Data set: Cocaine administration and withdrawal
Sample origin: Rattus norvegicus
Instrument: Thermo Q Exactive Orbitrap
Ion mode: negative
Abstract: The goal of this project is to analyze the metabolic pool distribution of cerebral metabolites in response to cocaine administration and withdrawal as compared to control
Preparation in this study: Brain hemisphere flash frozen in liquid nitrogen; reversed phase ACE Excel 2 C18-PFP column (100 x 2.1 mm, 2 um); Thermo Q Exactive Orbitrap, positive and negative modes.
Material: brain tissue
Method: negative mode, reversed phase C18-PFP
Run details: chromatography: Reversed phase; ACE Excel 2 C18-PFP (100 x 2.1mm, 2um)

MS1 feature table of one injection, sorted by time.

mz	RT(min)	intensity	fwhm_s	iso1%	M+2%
891.1	0.67	1.8e4	2	-	-
414.9	0.67	1.7e4	5	-	-
417.0	0.67	1.7e4	3	-	-
386.0	0.67	1.7e4	5	-	-
776.1	0.67	1.7e4	3	-	-
550.0	0.67	1.6e4	3	-	-
202.1	0.67	1.6e4	3	-	-
655.1	0.67	1.6e4	5	-	-
569.8	0.67	1.6e4	3	-	-
212.0	0.67	1.5e4	4	-	-
741.0	0.67	1.5e4	3	-	-
674.0	0.67	1.5e4	3	-	-
625.0	0.67	1.4e4	5	-	-
851.0	0.67	1.4e4	4	-	-
855.5	0.67	1.2e4	2	-	-
721.9	0.67	1.2e4	5	-	-
874.2	0.67	1.2e4	3	-	-
667.8	0.67	1.0e4	8	-	-
270.0	0.67	3.9e4	3	-	-
822.7	0.67	3.7e4	2	-	-
201.0	0.67	3.5e4	5	-	-
882.9	0.67	3.3e4	2	-	-
961.6	0.67	3.1e4	2	-	-
789.8	0.67	3.0e4	3	-	-
843.7	0.67	2.9e4	2	68	-
418.0	0.67	2.9e4	2	-	-
800.8	0.67	2.7e4	2	-	-
364.2	0.67	2.6e4	3	-	-
863.0	0.67	2.6e4	4	71	-
848.1	0.67	2.6e4	3	-	-
284.1	0.67	2.5e4	4	-	-
406.2	0.67	2.5e4	4	-	-
739.0	0.67	2.5e4	4	-	-
523.0	0.67	2.5e4	4	-	-
788.8	0.67	2.5e4	4	-	-
792.9	0.67	2.4e4	3	-	-
275.2	0.67	2.4e4	4	-	-
362.0	0.67	2.4e4	3	-	-
320.9	0.67	2.3e4	3	-	-
763.0	0.67	2.3e4	4	-	-
317.2	0.67	2.2e4	4	-	-
919.5	0.67	2.2e4	4	-	-
950.1	0.67	2.2e4	3	-	-
490.8	0.67	2.1e4	4	-	-
558.8	0.67	2.0e4	3	-	-
858.5	0.67	2.0e4	2	-	-
545.9	0.67	2.0e4	3	-	-
588.0	0.67	2.0e4	4	-	-
957.0	0.67	2.0e4	3	-	-
438.9	0.67	1.9e4	4	-	-
369.9	0.67	1.8e4	3	-	-
771.9	0.67	1.8e4	4	-	-
621.0	0.67	1.8e4	4	-	-
553.8	0.67	1.8e4	5	-	-
567.9	0.67	1.8e4	6	-	-
626.4	0.67	1.8e4	4	-	-
662.9	0.67	1.7e4	4	-	-
678.3	0.67	1.7e4	3	-	-
704.9	0.67	1.6e4	4	-	-
748.9	0.67	1.6e4	3	-	-
626.9	0.67	1.6e4	3	-	-
486.0	0.67	1.6e4	4	-	-
877.6	0.67	1.6e4	3	-	-
862.1	0.67	1.6e4	3	-	-
506.8	0.67	1.5e4	5	-	-
565.0	0.67	1.4e4	3	-	-
424.9	0.67	1.3e4	4	-	-
893.2	0.67	1.3e4	4	-	-
99.0	0.67	1.2e4	2	-	-
912.5	0.67	1.2e4	4	-	-
492.9	0.67	1.0e4	3	-	-
542.8	0.68	3.7e4	3	-	-
149.0	0.68	3.6e4	4	-	-
387.0	0.68	3.4e4	1	-	-
411.0	0.68	3.3e4	2	-	-
125.1	0.68	3.1e4	5	-	-
443.0	0.68	3.1e4	3	-	-
946.0	0.68	2.9e4	3	-	-
719.0	0.68	2.7e4	3	-	-
666.0	0.68	2.7e4	3	-	-
696.9	0.68	2.6e4	3	-	-
443.9	0.68	2.5e4	2	-	-
339.1	0.68	2.4e4	7	-	-
599.9	0.68	2.2e4	3	-	-
269.0	0.68	2.2e4	3	-	-
408.8	0.68	2.2e4	4	-	-
285.1	0.68	2.1e4	3	-	-
223.1	0.68	2.1e4	2	-	-
435.0	0.68	1.8e4	4	-	-
316.0	0.68	1.7e4	4	-	-
389.9	0.68	1.7e4	5	-	-
564.3	0.68	1.6e4	2	-	-
593.2	0.68	1.5e4	2	-	-
419.0	0.68	1.5e4	3	-	-
752.3	0.68	1.4e4	2	-	-
568.9	0.68	1.4e4	4	-	-
671.9	0.68	1.4e4	3	-	-
440.0	0.68	1.2e4	4	-	-
144.1	0.69	3.7e4	2	-	-
225.1	0.69	3.1e4	4	-	-
232.0	0.69	2.9e4	2	-	-
250.2	0.69	2.9e4	4	-	-
598.9	0.69	2.8e4	2	-	-
803.4	0.69	2.3e4	2	-	-
159.0	0.69	2.2e4	2	-	-
231.1	0.69	2.2e4	4	-	-
410.0	0.69	2.1e4	3	-	-
566.0	0.69	2.0e4	6	-	-
396.2	0.69	1.8e4	4	-	-
888.4	0.69	1.7e4	5	-	-
460.8	0.69	1.4e4	5	-	-
462.9	0.69	1.3e4	2	-	-
213.1	0.69	1.1e4	2	-	-
222.1	0.70	3.4e4	2	-	-
228.1	0.70	2.8e4	3	-	-
171.0	0.70	2.2e4	2	-	-
278.2	0.70	1.8e4	6	-	-
255.1	0.70	1.4e4	2	-	-
413.1	0.70	1.1e4	2	-	-
233.1	0.70	1.0e4	1	-	-
354.0	0.70	3.8e4	4	-	-
121.1	0.70	1.7e4	3	-	-
133.1	0.70	1.4e4	1	-	-
273.0	0.70	1.2e4	1	-	-
552.8	0.70	1.2e4	1	-	-
265.0	0.70	1.1e4	2	-	-
257.2	0.70	9.1e3	1	-	-
378.1	0.70	8.7e3	2	-	-
194.3	0.70	7.2e3	2	-	-
205.0	0.71	2.6e4	2	-	-
699.8	0.71	7.1e3	3	-	-
543.9	0.71	3.8e4	2	-	-
882.7	0.71	2.9e4	2	-	-
692.3	0.71	2.4e4	2	-	-
546.8	0.71	1.1e4	4	-	-
547.1	0.72	9.9e3	3	-	-
889.1	0.73	1.2e4	3	-	-
539.4	0.73	9.5e3	2	-	-
870.8	0.73	8.7e3	2	-	-
838.8	0.73	6.6e3	3	-	-
490.9	0.73	2.5e4	2	-	-
689.0	0.73	1.8e4	4	-	-
658.7	0.73	1.4e4	2	-	-
523.2	0.74	1.6e4	2	-	-
850.8	0.74	9.1e3	3	-	-
701.3	0.74	6.7e3	3	-	-
221.1	0.75	3.2e4	3	23	-
281.0	0.75	2.5e4	3	-	-
247.1	0.75	2.2e4	3	-	-
291.1	0.75	1.8e4	3	30	26
697.1	0.75	1.6e4	2	-	-
356.2	0.75	1.1e4	2	-	-
953.9	0.75	9.7e3	2	39	-
162.1	0.75	9.5e3	3	-	-
423.3	0.75	8.4e3	3	42	-
857.0	0.75	7.6e3	3	-	-
720.9	0.75	7.4e3	2	32	-
459.0	0.75	6.5e3	4	-	-
856.3	0.75	6.2e3	2	-	-
354.2	0.75	2.8e4	3	-	-
355.2	0.75	2.5e4	3	-	-
187.1	0.75	1.2e4	6	-	-
423.1	0.75	1.2e4	3	30	-
439.1	0.75	1.1e4	3	33	-
530.2	0.75	1.0e4	3	-	-
696.2	0.75	7.5e3	3	-	-
707.0	0.75	7.4e3	2	-	-
786.1	0.75	7.0e3	2	-	-
401.2	0.75	5.7e3	2	-	-
844.9	0.76	3.2e4	2	25	15
386.9	0.76	3.0e4	4	-	-
362.1	0.76	2.0e4	2	-	-
562.0	0.76	1.5e4	2	-	-
283.2	0.76	1.3e4	3	23	-
188.2	0.76	1.1e4	2	-	-
235.1	0.76	7.2e3	2	-	-
241.1	0.76	6.5e3	3	-	-
484.3	0.76	6.4e3	4	-	-
658.1	0.77	2.2e4	3	25	-
375.1	0.77	1.5e4	3	-	-
159.1	0.77	1.5e4	2	-	-
671.1	0.77	7.4e3	3	-	-
100.1	0.77	6.1e3	4	-	-
485.0	0.78	1.7e4	5	33	-
567.0	0.78	1.5e4	1	30	-
233.2	0.78	1.2e4	3	20	-
729.1	0.78	1.2e4	3	-	-
445.9	0.78	9.0e3	2	-	-
317.2	0.78	8.1e3	4	-	-
365.1	0.79	2.6e4	4	21	-
367.2	0.79	1.3e4	4	23	-
538.2	0.79	6.5e3	5	-	-
144.1	0.79	2.2e4	2	-	-
372.1	0.79	1.7e4	3	-	-
648.0	0.79	8.3e3	3	-	-
374.1	0.79	7.8e3	2	-	-
195.1	0.79	7.5e3	4	-	-
527.1	0.79	5.7e3	4	-	-
548.7	0.79	5.6e3	3	-	-
478.9	0.80	3.3e4	2	19	-
495.9	0.80	2.7e4	2	-	-
251.1	0.80	2.2e4	2	-	-
531.9	0.80	2.0e4	3	-	-
278.2	0.80	1.8e4	2	22	-
528.0	0.80	1.7e4	2	-	-
274.1	0.80	1.6e4	2	-	-
529.1	0.80	1.2e4	2	-	-
706.0	0.80	1.1e4	2	-	-
259.2	0.80	1.0e4	2	-	-
242.2	0.80	9.9e3	3	-	-
649.1	0.80	8.4e3	4	48	-
398.1	0.80	8.3e3	1	33	-
448.2	0.80	8.2e3	3	30	-
767.1	0.80	7.9e3	3	44	-
421.0	0.80	7.7e3	2	-	-
443.1	0.80	6.9e3	3	-	-
605.0	0.80	6.7e3	6	-	-
407.3	0.80	6.6e3	3	-	-
160.1	0.80	6.0e3	4	-	-
531.2	0.80	6.0e3	6	-	-
867.9	0.80	5.7e3	7	75	-
299.1	0.81	2.8e4	2	24	8
756.8	0.81	2.0e4	3	-	-
351.1	0.81	1.5e4	2	-	-
275.2	0.81	9.3e3	3	-	-
196.1	0.81	9.1e3	2	-	-
464.2	0.81	8.8e3	2	45	-
470.0	0.81	8.5e3	3	50	26
216.2	0.81	8.2e3	3	-	-
267.1	0.81	7.9e3	2	-	-
605.2	0.81	7.3e3	5	-	-
305.1	0.81	7.0e3	2	-	-
469.2	0.81	6.8e3	3	-	-
240.2	0.81	6.2e3	2	-	-
313.2	0.81	6.0e3	3	-	-
239.1	0.81	1.8e4	3	-	-
506.2	0.81	1.4e4	4	-	-
435.0	0.81	1.3e4	2	-	-
517.9	0.81	9.9e3	2	21	-
492.9	0.81	7.2e3	2	-	-
256.2	0.82	2.3e4	3	17	-
181.1	0.82	8.0e3	4	-	-
296.2	0.82	7.1e3	4	-	-
424.4	0.82	6.4e3	4	-	-
335.2	0.83	2.1e4	4	22	6
839.2	0.83	9.2e3	3	28	-
86.1	0.83	6.4e3	2	-	-
85.0	0.83	6.2e3	3	-	-
548.9	0.84	2.5e4	4	34	-
425.0	0.84	2.4e4	3	-	-
383.2	0.84	2.1e4	4	17	-
201.1	0.84	5.9e3	3	-	-
892.9	0.85	2.4e4	2	31	12
705.3	0.85	6.1e3	5	-	-
601.2	0.86	1.7e4	5	-	-
701.1	0.87	1.3e4	2	29	26
321.2	0.87	9.8e3	2	-	-
620.0	0.87	7.5e3	3	26	22
297.2	0.87	6.1e3	3	-	-
672.1	0.87	5.7e3	2	21	-
197.0	0.87	3.7e4	2	10	-
292.2	0.87	8.7e3	2	28	29
196.1	0.87	6.6e3	2	-	-
325.1	0.87	6.6e3	4	-	-
215.1	0.88	1.1e4	2	-	-
236.1	0.88	1.0e4	4	-	-
683.1	0.88	6.3e3	2	33	-
222.0	0.89	3.8e4	2	13	10
558.1	0.89	6.6e3	2	-	-
276.1	0.90	1.1e4	2	20	-
206.0	0.90	6.9e3	3	-	-
359.2	0.90	1.8e4	2	21	8
455.8	0.91	1.6e4	2	26	18
108.0	0.91	6.4e3	2	-	-
245.2	0.91	5.9e3	3	-	-
387.0	0.92	2.2e4	2	25	-
262.1	0.92	1.3e4	2	16	-
172.1	0.92	9.1e3	3	-	-
838.2	0.93	8.4e3	3	-	-
382.2	0.94	2.1e4	2	28	6
605.0	0.94	1.7e4	3	21	8
545.3	0.94	1.1e4	2	18	-
820.1	0.94	7.7e3	3	-	-
839.1	0.94	7.6e3	6	54	20
710.9	0.94	2.3e4	2	26	7
587.1	0.94	8.3e3	3	46	-
318.1	0.95	7.4e3	3	21	19
763.2	0.96	1.4e4	10	-	-
222.1	0.97	1.0e4	2	-	-
199.1	0.97	8.0e3	3	-	-
196.0	0.98	2.9e4	2	-	-
831.0	0.98	1.3e4	2	27	-
862.1	0.98	1.1e4	2	31	13
612.1	0.98	7.4e3	2	34	11
333.1	0.99	6.1e3	2	33	-
346.2	0.99	7.8e3	2	-	-
265.2	1.00	6.8e3	2	23	-
949.1	1.01	1.6e4	2	37	17
288.2	1.01	7.3e3	3	17	-
871.1	1.01	5.8e3	3	36	-
357.1	1.02	1.6e4	2	-	-
605.0	1.02	1.2e4	2	38	-
710.9	1.02	1.1e4	2	29	-
187.1	1.02	1.0e4	3	-	-
853.1	1.02	6.6e3	2	50	-
205.1	1.02	6.3e3	3	-	-
545.3	1.02	6.1e3	2	44	-
971.1	1.03	3.0e4	2	39	10
245.2	1.03	1.0e4	2	-	-
589.1	1.03	9.8e3	2	-	-
647.1	1.03	7.3e3	2	19	26
611.0	1.03	8.0e3	1	-	-
487.0	1.04	2.2e4	2	18	5
111.0	1.04	1.3e4	2	-	-
847.2	1.04	8.0e3	2	57	-
372.1	1.06	2.5e4	2	17	13
243.1	1.06	2.1e4	3	17	-
255.1	1.06	1.8e4	3	20	9
249.0	1.06	1.2e4	2	18	14
300.0	1.07	1.4e4	2	23	-
147.1	1.07	1.3e4	2	-	-
448.0	1.07	8.7e3	2	39	11
303.0	1.08	3.6e4	2	16	-
817.1	1.08	2.9e4	2	36	-
299.1	1.08	1.2e4	2	-	-
154.1	1.08	1.1e4	2	-	-
310.2	1.08	8.7e3	2	13	11
167.1	1.08	6.9e3	3	-	-
318.2	1.08	6.7e3	2	-	-
345.2	1.08	6.5e3	2	22	-
628.0	1.09	1.9e4	2	27	-
259.2	1.09	1.6e4	2	15	13
196.0	1.09	9.5e3	2	-	-
302.3	1.09	9.0e3	3	-	-
262.2	1.09	8.7e3	2	27	-
729.1	1.09	6.2e3	2	36	-
230.1	1.10	2.0e4	2	19	-
625.1	1.10	6.1e3	1	-	-
413.2	1.10	2.4e4	6	-	-
145.0	1.10	1.2e4	2	-	-
397.2	1.10	1.1e4	2	29	17
245.1	1.10	9.4e3	2	25	-
872.8	1.10	8.3e3	3	40	17
767.0	1.11	1.7e4	4	21	-
405.2	1.11	7.4e3	2	-	-
217.1	1.11	7.1e3	4	20	-
253.1	1.13	3.3e4	3	-	-
121.0	1.13	2.4e4	3	-	-
271.1	1.13	1.0e4	3	-	-
507.1	1.13	6.6e3	2	24	-
242.1	1.14	7.4e3	3	-	-
254.1	1.15	1.4e4	3	-	-
849.0	1.15	8.6e3	4	34	-
413.9	1.15	7.4e3	8	-	-
865.0	1.15	6.4e3	6	38	-
299.1	1.18	3.4e4	2	16	-
996.0	1.18	7.1e3	3	52	-
276.1	1.19	2.0e4	5	-	-
168.1	1.19	1.2e4	2	-	-
355.1	1.19	6.0e3	2	36	-
286.0	1.20	8.4e3	2	16	-
553.0	1.20	5.9e3	4	34	-
322.3	1.21	7.4e3	2	16	-
233.0	1.21	1.2e4	2	16	-
170.0	1.21	6.9e3	2	-	-
577.3	1.22	2.0e4	3	26	11
925.2	1.24	1.7e4	12	33	15
359.2	1.24	9.9e3	3	22	-
187.1	1.24	5.7e3	3	-	-
135.0	1.25	3.0e4	3	6	-
995.9	1.25	2.9e4	2	31	9
216.1	1.25	1.4e4	3	16	20
167.2	1.25	6.5e3	3	-	-
180.1	1.25	1.4e4	3	17	-
358.1	1.29	8.5e3	4	-	-
494.2	1.29	3.8e4	4	-	-
929.1	1.29	7.5e3	5	-	-
747.1	1.29	5.7e3	6	35	-
494.9	1.30	1.3e4	5	15	-
235.0	1.30	1.3e4	2	-	-
191.1	1.30	1.0e4	2	-	-
205.0	1.30	5.8e3	4	-	-
236.1	1.31	2.5e4	2	17	-
206.0	1.31	1.1e4	2	24	-
277.2	1.32	1.0e4	3	-	-
466.0	1.32	5.7e3	2	-	-
461.2	1.33	1.5e4	2	46	-
210.1	1.33	7.9e3	2	-	-
335.1	1.34	1.1e4	2	-	-
396.2	1.34	1.0e4	2	-	-
230.1	1.34	9.7e3	2	19	-
239.0	1.34	7.2e3	2	23	-
575.3	1.35	3.0e4	2	32	7
398.3	1.36	1.3e4	1	23	-
215.2	1.36	8.7e3	2	-	-
281.2	1.36	8.0e3	3	-	-
280.1	1.36	7.6e3	2	-	-
657.0	1.37	1.4e4	4	15	-
273.2	1.37	1.2e4	2	-	-
137.1	1.37	9.3e3	2	-	-
